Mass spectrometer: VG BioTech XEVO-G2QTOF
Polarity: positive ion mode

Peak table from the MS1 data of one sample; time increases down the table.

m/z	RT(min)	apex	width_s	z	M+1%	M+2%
370.087	0.94	5.2e2	1	-	-	-
712.703	0.94	4.6e2	0	-	-	-
349.055	0.94	4.2e2	1	-	-	-
545.125	0.94	4.1e2	1	-	-	-
271.086	0.94	3.8e2	1	-	-	-
414.046	0.94	8.5e2	1	-	-	-
247.057	0.94	5.9e2	2	-	-	-
247.102	0.94	5.3e2	1	-	-	-
128.105	0.94	5.0e2	1	-	-	-
476.171	0.94	4.9e2	2	-	-	-
286.091	0.94	4.6e2	1	-	-	-
143.038	0.94	4.5e2	1	-	-	-
99.048	0.94	4.1e2	1	-	-	-
162.074	0.94	4.1e2	3	-	-	-
361.137	0.94	4.0e2	2	-	-	-
289.092	0.94	8.9e2	2	-	-	-
160.105	0.94	7.4e2	1	-	-	-
95.049	0.94	6.7e2	2	-	-	-
541.644	0.94	5.6e2	1	-	-	-
302.130	0.94	4.0e2	1	-	-	-
271.080	0.95	5.4e2	1	-	-	-
544.126	0.95	5.3e2	1	-	-	-
174.109	0.95	5.2e2	2	-	-	-
326.109	0.95	5.1e2	1	-	-	-
265.112	0.95	4.7e2	2	-	-	-
705.193	0.95	4.2e2	1	-	-	-
384.072	0.95	4.0e2	1	-	-	-
189.040	0.95	1.0e3	4	-	-	-
783.215	0.95	7.7e2	1	-	-	-
384.087	0.95	7.2e2	1	-	-	-
460.198	0.95	6.9e2	1	-	-	-
276.121	0.95	6.4e2	2	-	-	-
174.113	0.95	5.8e2	2	-	-	-
143.034	0.95	5.5e2	2	-	-	-
426.165	0.95	5.0e2	1	-	-	-
788.138	0.95	4.0e2	1	2	53	-
664.128	0.95	7.8e2	1	-	-	-
204.087	0.95	7.4e2	3	-	-	-
410.013	0.95	6.5e2	2	-	-	-
113.024	0.95	5.9e2	1	-	-	-
150.079	0.95	5.6e2	1	-	-	-
442.156	0.95	5.3e2	2	-	-	-
100.040	0.95	1.0e3	2	-	-	-
140.996	0.95	7.7e2	4	-	-	-
263.092	0.95	5.4e2	1	-	-	-
194.075	0.95	4.8e2	2	-	-	-
277.000	0.95	4.6e2	2	-	-	-
307.585	0.95	4.5e2	2	-	-	-
206.104	0.95	4.2e2	2	-	-	-
124.040	0.95	7.9e2	2	-	-	-
185.129	0.95	5.9e2	1	-	-	-
226.074	0.95	5.8e2	2	-	-	-
143.032	0.95	5.7e2	1	-	-	-
332.132	0.95	5.0e2	1	-	-	-
838.121	0.95	4.8e2	2	-	-	-
131.033	0.95	4.3e2	2	-	-	-
148.095	0.95	4.2e2	1	-	-	-
259.083	0.95	3.9e2	0	-	-	-
128.107	0.95	1.0e3	2	-	-	-
157.015	0.95	5.9e2	2	-	-	-
113.022	0.95	5.7e2	1	-	-	-
104.109	0.95	4.2e2	1	-	-	-
712.204	0.96	6.4e2	0	2	71	-
99.044	0.96	6.1e2	3	-	-	-
523.191	0.96	3.7e2	2	-	-	-
289.098	0.96	6.7e2	1	-	-	-
276.113	0.96	4.8e2	1	-	-	-
149.063	0.96	4.2e2	1	-	-	-
370.082	0.96	9.4e2	2	-	-	-
664.111	0.96	9.0e2	1	-	-	-
302.137	0.96	5.5e2	1	-	-	-
160.110	0.96	5.1e2	1	-	-	-
544.126	0.96	4.0e2	0	-	-	-
247.105	0.96	3.9e2	1	-	-	-
277.103	0.96	3.9e2	2	-	-	-
650.212	0.96	8.8e2	1	-	-	-
723.198	0.96	7.7e2	3	-	-	-
739.152	0.96	7.4e2	2	-	-	-
231.100	0.96	5.6e2	2	-	-	-
128.071	0.96	4.5e2	2	-	-	-
304.153	0.96	4.2e2	1	-	-	-
712.714	0.96	3.9e2	1	-	-	-
150.077	0.96	6.8e2	1	-	-	-
397.039	0.96	6.3e2	4	-	-	-
178.044	0.96	4.9e2	3	-	-	-
175.027	0.96	4.2e2	1	-	-	-
180.050	0.97	5.9e2	2	-	-	-
836.152	0.97	5.0e2	1	-	-	-
346.043	0.97	4.9e2	1	-	-	-
168.989	0.97	4.8e2	3	-	-	-
276.116	0.97	4.8e2	0	-	-	-
143.033	0.97	4.3e2	1	-	-	-
384.080	0.97	4.3e2	1	-	-	-
783.224	0.97	4.2e2	1	-	-	-
307.593	0.97	4.2e2	1	-	-	-
294.008	0.97	4.2e2	1	-	-	-
302.067	0.97	7.6e2	1	-	-	-
461.209	0.97	5.6e2	1	-	-	-
291.069	0.97	4.8e2	1	-	-	-
256.127	0.97	3.8e2	2	-	-	-
148.098	0.97	3.8e2	1	-	-	-
230.992	0.97	4.7e2	1	-	-	-
441.092	0.97	4.6e2	2	-	-	-
577.101	0.97	4.2e2	1	-	-	-
306.005	0.97	5.5e2	2	-	-	-
157.016	0.97	4.1e2	0	-	-	-
531.071	0.97	4.0e2	2	-	-	-
410.014	0.98	5.9e2	2	-	-	-
277.038	0.98	4.9e2	1	-	-	-
147.078	0.98	4.2e2	2	-	-	-
307.587	0.98	4.9e2	1	-	-	-
650.223	0.98	3.7e2	1	-	-	-
233.985	0.98	3.6e2	2	-	-	-
664.109	0.98	8.1e2	2	-	-	-
277.027	0.98	4.2e2	1	-	-	-
490.173	0.98	5.5e2	1	-	-	-
228.125	0.98	4.2e2	1	-	-	-
174.073	0.99	7.5e2	1	-	-	-
543.129	0.99	4.3e2	1	-	-	-
245.059	0.99	4.1e2	1	-	-	-
613.164	0.99	5.6e2	1	1	39	-
277.977	0.99	5.4e2	2	-	-	-
228.127	0.99	4.6e2	1	-	-	-
277.935	0.99	3.9e2	1	-	-	-
325.109	0.99	6.3e2	1	-	-	-
325.116	0.99	5.5e2	2	-	-	-
219.026	0.99	3.7e2	1	-	-	-
304.146	0.99	5.0e2	2	-	-	-
82.030	0.99	4.9e2	2	-	-	-
363.967	0.99	3.6e2	2	-	-	-
143.086	1.00	4.7e2	1	-	-	-
160.097	1.00	6.1e2	1	-	-	-
279.053	1.00	4.0e2	1	-	-	-
322.967	1.00	3.7e2	2	-	-	-
174.078	1.00	5.9e2	2	-	-	-
230.990	1.00	4.9e2	2	-	-	-
228.124	1.00	4.7e2	1	-	-	-
346.046	1.00	9.6e2	2	-	-	-
277.971	1.01	8.7e2	2	-	-	-
189.040	1.01	6.0e2	1	-	-	-
202.954	1.01	3.8e2	2	-	-	-
307.084	1.01	8.6e2	1	-	-	-
160.099	1.01	6.6e2	1	-	-	-
89.024	1.01	4.0e2	0	-	-	-
205.954	1.01	7.4e2	1	-	-	-
139.039	1.01	3.9e2	2	-	-	-
348.071	1.01	6.5e2	2	-	-	-
346.056	1.02	3.9e2	1	1	25	-
160.096	1.02	3.9e2	1	-	-	-
204.090	1.02	4.4e2	0	-	-	-
129.020	1.03	6.0e2	1	-	-	-
325.118	1.03	3.9e2	1	-	-	-
307.088	1.03	7.3e2	1	-	-	-
264.110	1.03	4.9e2	2	-	-	-
261.041	1.03	9.3e2	1	-	-	-
116.067	1.03	5.5e2	1	-	-	-
115.037	1.03	4.3e2	1	-	-	-
174.077	1.03	4.3e2	4	-	-	-
205.950	1.03	8.1e2	2	-	-	-
613.158	1.03	3.9e2	1	-	-	-
405.007	1.04	9.6e2	3	-	-	-
396.038	1.04	7.1e2	1	-	-	-
363.977	1.04	3.7e2	1	-	-	-
495.006	1.04	8.3e2	1	1	14	-
172.060	1.04	7.7e2	5	-	-	-
286.917	1.04	4.7e2	3	-	-	-
143.035	1.04	3.6e2	2	-	-	-
396.032	1.05	6.8e2	1	-	-	-
244.085	1.05	6.7e2	2	-	-	-
405.022	1.05	4.1e2	2	-	-	-
495.014	1.05	5.5e2	2	-	-	-
189.040	1.05	7.0e2	4	-	-	-
142.120	1.08	5.0e2	2	-	-	-
202.951	1.08	8.1e2	5	-	-	-
160.061	1.08	6.3e2	2	-	-	-
143.036	1.08	4.0e2	3	-	-	-
187.005	1.09	5.5e2	1	-	-	-
162.023	1.09	4.5e2	4	-	-	-
187.000	1.09	4.4e2	1	-	-	-
144.100	1.10	4.2e2	1	-	-	-
286.914	1.10	3.9e2	1	-	-	-
322.972	1.10	8.1e2	2	-	-	-
189.038	1.10	7.3e2	2	-	-	-
175.024	1.11	5.9e2	6	-	-	-
89.023	1.11	4.0e2	1	-	-	-
128.952	1.11	3.7e2	1	-	-	-
381.078	1.11	9.6e2	1	-	-	-
321.962	1.11	8.1e2	2	-	-	-
174.078	1.11	4.8e2	2	-	-	-
177.955	1.11	4.0e2	1	-	-	-
322.968	1.12	6.3e2	2	-	-	-
188.094	1.12	4.1e2	2	-	-	-
307.087	1.12	3.6e2	1	-	-	-
286.908	1.12	3.7e2	1	-	-	-
150.080	1.12	3.7e2	2	-	-	-
113.964	1.13	5.2e2	7	-	-	-
150.076	1.13	4.1e2	2	-	-	-
188.089	1.13	3.7e2	2	-	-	-
277.941	1.13	8.3e2	1	-	-	-
229.973	1.13	4.6e2	1	-	-	-
202.948	1.13	4.6e2	0	-	-	-
187.003	1.13	4.3e2	1	-	-	-
381.077	1.13	7.7e2	1	-	-	-
307.081	1.13	3.7e2	1	-	-	-
144.100	1.14	5.4e2	1	-	-	-
405.013	1.14	5.0e2	1	-	-	-
263.023	1.14	5.0e2	1	-	-	-
233.061	1.14	4.2e2	1	-	-	-
186.998	1.14	4.1e2	2	-	-	-
85.028	1.14	4.1e2	0	-	-	-
277.936	1.14	8.5e2	3	-	-	-
230.993	1.14	5.4e2	2	-	-	-
130.050	1.14	5.1e2	2	-	-	-
405.006	1.15	5.1e2	2	-	-	-
189.042	1.15	5.1e2	3	-	-	-
364.980	1.15	4.6e2	1	-	-	-
188.092	1.15	5.1e2	2	-	-	-
150.058	1.15	9.4e2	4	-	-	-
381.082	1.15	5.9e2	1	-	-	-
189.037	1.15	5.2e2	1	-	-	-
310.085	1.16	5.1e2	1	-	-	-
133.031	1.16	4.1e2	4	-	-	-
405.978	1.16	3.6e2	1	-	-	-
310.091	1.16	5.3e2	2	-	-	-
263.014	1.16	4.9e2	1	-	-	-
131.034	1.16	6.8e2	3	-	-	-
233.058	1.16	3.8e2	2	-	-	-
229.952	1.17	6.5e2	2	-	-	-
130.051	1.17	5.0e2	5	-	-	-
128.950	1.17	4.3e2	1	-	-	-
230.990	1.17	7.5e2	1	-	-	-
72.080	1.17	4.4e2	2	-	-	-
113.024	1.17	4.1e2	1	-	-	-
187.001	1.17	3.6e2	2	-	-	-
141.959	1.18	1.0e3	5	-	-	-
405.014	1.18	4.0e2	3	-	-	-
381.078	1.19	4.5e2	3	-	-	-
175.024	1.19	8.9e2	4	-	-	-
263.018	1.19	4.6e2	2	-	-	-
131.037	1.19	4.4e2	1	-	-	-
131.032	1.20	4.6e2	3	-	-	-
381.085	1.20	3.8e2	1	-	-	-
230.994	1.20	5.1e2	1	-	-	-
128.952	1.20	5.5e2	0	-	-	-
174.076	1.20	7.3e2	3	-	-	-
128.950	1.21	4.1e2	1	-	-	-
72.081	1.21	6.4e2	1	-	-	-
202.952	1.22	1.0e3	6	-	-	-
189.041	1.22	4.7e2	4	-	-	-
130.022	1.22	3.9e2	1	-	-	-
202.949	1.22	7.1e2	2	-	-	-
230.991	1.23	6.5e2	2	-	-	-
381.082	1.23	5.3e2	2	-	-	-
393.987	1.23	4.6e2	1	-	-	-
72.082	1.23	4.3e2	1	-	-	-
147.029	1.24	5.9e2	3	-	-	-
130.966	1.24	4.5e2	4	-	-	-
128.952	1.24	4.2e2	2	-	-	-
309.096	1.24	7.7e2	2	-	-	-
381.074	1.24	3.9e2	1	-	-	-
175.023	1.25	6.9e2	3	-	-	-
150.062	1.25	4.2e2	1	-	-	-
130.969	1.25	3.6e2	1	-	-	-
263.955	1.25	6.7e2	4	-	-	-
230.998	1.25	4.1e2	1	-	-	-
335.941	1.25	5.7e2	3	-	-	-
141.965	1.26	4.0e2	1	-	-	-
309.092	1.27	7.7e2	1	-	-	-
393.979	1.27	3.6e2	1	-	-	-
172.062	1.28	3.7e2	1	-	-	-
230.991	1.28	4.7e2	1	-	-	-
148.060	1.28	4.5e2	2	-	-	-
233.062	1.29	4.3e2	1	-	-	-
128.107	1.29	8.0e2	1	1	11	-
133.031	1.29	6.3e2	1	-	-	-
172.059	1.29	3.6e2	2	-	-	-
147.029	1.30	6.2e2	4	-	-	-
335.939	1.30	4.2e2	1	-	-	-
381.081	1.30	4.5e2	1	-	-	-
263.957	1.30	4.5e2	2	-	-	-
175.026	1.31	3.7e2	1	-	-	-
202.952	1.31	6.6e2	0	-	-	-
348.069	1.32	9.8e2	1	-	-	-
98.984	1.32	3.7e2	2	-	-	-
160.097	1.32	9.5e2	3	1	11	-
130.967	1.32	4.8e2	3	-	-	-
335.940	1.33	4.4e2	2	-	-	-
128.950	1.33	5.3e2	3	-	-	-
230.991	1.33	3.8e2	1	-	-	-
263.958	1.34	5.9e2	1	-	-	-
148.061	1.34	4.1e2	4	-	-	-
335.945	1.34	4.3e2	2	-	-	-
202.952	1.35	7.2e2	5	-	-	-
262.092	1.35	8.3e2	2	-	-	-
175.027	1.35	4.3e2	1	-	-	-
160.099	1.35	4.5e2	2	-	-	-
104.053	1.35	4.2e2	1	-	-	-
82.029	1.35	4.8e2	2	-	-	-
348.075	1.36	4.5e2	1	-	-	-
172.977	1.36	3.6e2	2	-	-	-
100.040	1.37	3.8e2	1	-	-	-
348.069	1.37	5.8e2	2	-	-	-
181.048	1.37	4.4e2	0	-	-	-
84.044	1.38	4.8e2	1	-	-	-
346.049	1.38	3.9e2	1	-	-	-
181.045	1.38	5.3e2	1	-	-	-
311.091	1.38	5.1e2	1	-	-	-
130.968	1.38	4.9e2	5	-	-	-
246.097	1.39	5.9e2	2	-	-	-
264.110	1.39	3.9e2	1	-	-	-
175.023	1.39	3.7e2	1	-	-	-
230.993	1.39	3.6e2	1	-	-	-
180.052	1.40	8.0e2	4	-	-	-
291.067	1.40	5.0e2	1	-	-	-
251.070	1.40	4.5e2	4	-	-	-
181.048	1.40	4.1e2	2	-	-	-
340.081	1.41	5.1e2	2	-	-	-
148.061	1.41	3.9e2	2	-	-	-
251.068	1.41	3.7e2	1	-	-	-
393.987	1.42	5.0e2	1	-	-	-
202.954	1.42	5.3e2	1	1	16	-
251.071	1.42	5.0e2	1	-	-	-
291.062	1.42	4.9e2	1	-	-	-
245.059	1.42	4.3e2	2	-	-	-
335.937	1.42	5.1e2	1	-	-	-
202.950	1.42	5.0e2	1	-	-	-
302.064	1.43	7.5e2	1	-	-	-
158.962	1.44	9.3e2	11	-	-	-
202.953	1.44	6.5e2	2	-	-	-
230.991	1.44	3.7e2	1	-	-	-
263.957	1.45	6.8e2	2	-	-	-
147.031	1.45	7.2e2	1	-	-	-
310.095	1.46	7.4e2	1	-	-	-
437.972	1.46	5.5e2	1	-	-	-
201.955	1.46	4.3e2	3	-	-	-
162.079	1.46	3.6e2	1	-	-	-
130.967	1.47	5.0e2	1	-	-	-
162.075	1.47	4.4e2	2	-	-	-
202.951	1.47	5.8e2	3	-	-	-
230.988	1.47	5.1e2	2	-	-	-
158.965	1.47	4.5e2	1	-	-	-
113.964	1.48	3.6e2	2	-	-	-
263.953	1.48	6.8e2	1	-	-	-
158.961	1.48	6.3e2	2	-	-	-
302.067	1.48	4.6e2	1	-	-	-
230.988	1.49	5.4e2	1	-	-	-
291.956	1.49	3.8e2	1	-	-	-
309.095	1.50	8.4e2	3	-	-	-
438.990	1.50	4.7e2	2	-	-	-
437.974	1.50	8.1e2	4	-	-	-
175.021	1.50	5.9e2	1	-	-	-
291.948	1.50	3.8e2	1	-	-	-
201.957	1.50	4.7e2	4	-	-	-
287.980	1.50	3.7e2	2	-	-	-
175.024	1.51	6.1e2	5	-	-	-
263.956	1.51	8.1e2	1	-	-	-
291.952	1.51	4.6e2	1	-	-	-
130.023	1.52	4.0e2	3	-	-	-
335.941	1.52	8.1e2	4	-	-	-
438.976	1.52	3.8e2	2	-	-	-
202.953	1.53	6.2e2	2	-	-	-
182.082	1.53	4.0e2	2	-	-	-
158.965	1.53	6.3e2	0	-	-	-
188.089	1.53	3.6e2	1	-	-	-
230.992	1.54	5.7e2	4	-	-	-
437.981	1.54	7.2e2	1	-	-	-
175.028	1.55	6.3e2	1	-	-	-
291.956	1.55	4.1e2	1	-	-	-
130.967	1.55	4.9e2	3	-	-	-
437.968	1.55	4.0e2	1	-	-	-
202.950	1.55	4.1e2	1	-	-	-
201.957	1.56	4.8e2	3	-	-	-
128.951	1.56	5.6e2	4	-	-	-
165.055	1.56	3.8e2	4	-	-	-
335.942	1.56	7.0e2	3	-	-	-
123.056	1.57	4.0e2	7	-	-	-
182.085	1.57	6.6e2	2	-	-	-
335.945	1.57	5.4e2	3	-	-	-
147.026	1.60	3.8e2	1	-	-	-
188.097	1.60	3.6e2	2	-	-	-
130.968	1.61	5.3e2	3	-	-	-
160.105	1.61	4.3e2	1	-	-	-
202.952	1.62	6.6e2	3	-	-	-
188.090	1.62	4.1e2	3	-	-	-
130.050	1.62	9.9e2	7	1	12	-
428.037	1.63	3.7e2	1	-	-	-
335.942	1.64	3.9e2	1	-	-	-
188.093	1.64	4.2e2	1	-	-	-
263.960	1.64	3.6e2	1	-	-	-
160.108	1.64	6.8e2	3	-	-	-
202.952	1.66	6.9e2	2	-	-	-
202.950	1.67	6.2e2	2	-	-	-
128.953	1.68	4.5e2	1	-	-	-
182.082	1.68	7.8e2	2	1	9	-
123.056	1.68	3.6e2	2	-	-	-
128.951	1.69	5.9e2	5	-	-	-
130.967	1.71	6.6e2	7	-	-	-
202.954	1.72	4.7e2	1	-	-	-
141.959	1.72	9.8e2	9	-	-	-
148.063	1.72	4.3e2	1	-	-	-
